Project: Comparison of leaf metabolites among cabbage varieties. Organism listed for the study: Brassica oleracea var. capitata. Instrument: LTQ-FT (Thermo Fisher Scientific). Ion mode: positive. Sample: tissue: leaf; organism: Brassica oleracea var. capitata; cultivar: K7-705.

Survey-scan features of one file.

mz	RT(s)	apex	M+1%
540.622	2455	7.9e3	-
850.526	2455	7.4e3	-
694.452	2457	1.6e4	-
327.271	2457	1.4e4	-
1219.779	2457	1.2e4	-
811.902	2457	9.9e3	-
850.499	2457	6.7e3	-
608.267	2459	1.1e4	-
1295.769	2459	7.9e3	-
713.530	2459	7.8e3	-
339.345	2461	1.7e4	-
696.468	2461	1.3e4	-
686.499	2461	1.2e4	-
266.232	2463	4.1e4	-
541.281	2463	3.3e4	-
540.937	2463	1.3e4	-
834.503	2463	1.1e4	-
725.439	2463	1.0e4	-
685.466	2465	1.3e4	-
253.086	2465	1.2e4	-
932.631	2465	1.1e4	-
688.489	2465	1.0e4	-
818.914	2467	2.0e4	-
726.326	2467	1.1e4	-
1120.657	2467	1.0e4	-
693.417	2467	7.7e3	-
612.208	2469	1.4e4	-
1317.753	2469	1.3e4	-
1293.755	2469	1.3e4	-
759.481	2469	9.0e3	-
284.329	2469	6.4e3	-
381.029	2471	7.2e3	-
382.029	2475	3.1e4	-
376.021	2475	1.6e4	-
1318.757	2475	1.0e4	102
378.018	2477	1.1e4	-
599.408	2477	8.0e3	-
824.545	2479	1.1e4	-
673.480	2481	1.0e4	-
704.490	2481	7.0e3	-
541.614	2483	1.5e4	-
1101.771	2483	1.4e4	-
381.035	2485	4.1e4	-
253.086	2485	1.6e4	-
223.606	2485	1.2e4	-
702.477	2485	1.1e4	-
726.524	2485	7.3e3	-
708.437	2487	9.7e3	-
311.995	2487	9.0e3	-
223.611	2487	8.8e3	-
726.328	2487	8.7e3	-
730.525	2487	8.0e3	-
551.351	2489	3.4e4	-
1295.767	2489	1.4e4	-
812.419	2489	1.3e4	-
859.534	2489	1.0e4	-
391.284	2489	9.2e3	-
376.052	2489	7.5e3	-
469.339	2489	7.1e3	-
308.000	2491	3.0e4	-
850.496	2491	9.4e3	-
714.504	2491	8.9e3	-
1119.797	2491	8.8e3	-
834.411	2491	6.1e3	-
382.029	2493	3.2e4	-
249.206	2493	2.4e4	-
709.496	2493	1.6e4	-
725.439	2493	1.1e4	-
729.526	2495	2.6e4	-
377.046	2495	1.3e4	-
728.508	2495	1.2e4	-
324.207	2495	9.1e3	-
1125.606	2495	8.9e3	-
376.287	2495	8.5e3	-
726.472	2497	1.0e4	-
725.513	2497	9.4e3	-
724.459	2497	9.1e3	-
688.469	2497	7.7e3	-
237.187	2497	7.2e3	-
345.282	2499	1.3e4	-
596.476	2499	1.0e4	-
1315.738	2499	8.6e3	-
379.048	2499	7.2e3	-
1102.636	2501	9.4e3	-
657.266	2501	9.4e3	-
710.471	2503	8.6e3	-
338.341	2505	3.9e4	-
358.368	2505	2.7e4	-
712.487	2505	9.2e3	-
541.616	2507	1.3e4	-
708.484	2507	9.9e3	-
601.518	2507	9.6e3	-
555.175	2507	8.9e3	-
1294.759	2509	1.6e4	-
253.086	2509	1.3e4	-
223.606	2509	1.1e4	-
610.272	2509	8.9e3	-
727.510	2511	3.5e4	-
338.342	2511	3.0e4	-
759.483	2511	8.4e3	-
266.232	2513	4.0e4	-
308.000	2513	2.8e4	-
598.491	2513	1.6e4	-
1139.566	2513	7.2e3	-
338.334	2513	6.7e3	-
1139.695	2513	6.6e3	-
685.467	2515	2.1e4	-
746.505	2515	1.4e4	-
375.995	2515	6.4e3	-
545.943	2517	1.4e4	-
612.208	2517	1.3e4	-
708.434	2517	1.1e4	-
327.271	2519	1.7e4	-
1120.656	2519	1.1e4	-
378.048	2519	8.4e3	-
810.955	2519	7.7e3	-
811.401	2521	2.4e4	-
709.467	2521	1.4e4	-
376.021	2521	1.3e4	-
810.341	2521	1.0e4	-
702.471	2521	8.5e3	-
609.238	2523	1.3e4	-
315.093	2523	1.3e4	-
540.593	2523	9.9e3	-
702.535	2523	8.0e3	-
378.018	2525	1.5e4	-
711.512	2525	1.3e4	-
725.439	2525	1.1e4	-
835.520	2527	2.2e4	34
852.562	2527	1.5e4	-
748.522	2527	1.3e4	-
1125.621	2527	8.2e3	-
1120.648	2527	7.7e3	-
699.467	2527	7.7e3	-
381.035	2529	3.9e4	-
382.029	2529	3.2e4	-
308.000	2529	3.1e4	-
309.997	2529	2.7e4	-
249.206	2529	1.9e4	-
1104.708	2529	1.5e4	-
1101.633	2529	1.5e4	-
1318.758	2529	1.2e4	-
745.465	2529	1.1e4	-
725.513	2529	7.6e3	-
537.150	2529	6.5e3	-
1495.714	2531	1.4e4	-
811.903	2531	1.2e4	-
540.600	2531	9.0e3	-
596.475	2533	1.2e4	-
1147.756	2533	1.2e4	-
341.250	2533	1.1e4	-
850.525	2533	1.0e4	-
714.502	2533	8.8e3	-
376.021	2535	1.3e4	-
1140.577	2535	8.2e3	-
712.517	2535	7.8e3	-
359.261	2535	6.4e3	-
711.483	2537	2.3e4	59
389.112	2537	1.2e4	-
1219.777	2539	1.3e4	-
1102.618	2539	1.3e4	-
224.186	2539	8.8e3	-
626.279	2539	8.3e3	-
591.365	2539	8.0e3	-
249.206	2541	1.7e4	-
686.453	2541	1.3e4	-
591.498	2541	1.2e4	-
555.175	2541	1.1e4	-
469.354	2543	4.1e4	-
810.436	2543	1.8e4	-
480.309	2543	1.5e4	-
688.488	2543	1.4e4	-
686.499	2543	1.4e4	-
608.267	2543	1.3e4	-
696.468	2543	1.2e4	-
1317.753	2545	1.4e4	-
1315.736	2545	1.1e4	-
551.331	2545	6.5e3	-
308.000	2547	3.1e4	-
1146.755	2547	1.9e4	-
379.045	2547	1.4e4	-
598.491	2547	1.1e4	-
714.442	2547	7.4e3	-
725.470	2547	7.3e3	-
703.510	2549	4.2e4	-
376.021	2549	1.7e4	-
253.086	2549	1.5e4	-
1320.770	2549	8.1e3	-
1118.579	2549	7.3e3	-
724.523	2549	7.1e3	-
778.539	2551	2.8e4	-
309.997	2551	2.3e4	-
378.018	2551	1.4e4	-
376.052	2551	7.9e3	-
239.212	2551	7.7e3	-
495.114	2553	2.2e4	-
1153.658	2553	1.1e4	-
707.493	2553	9.7e3	-
695.465	2555	3.1e4	-
709.496	2555	1.7e4	-
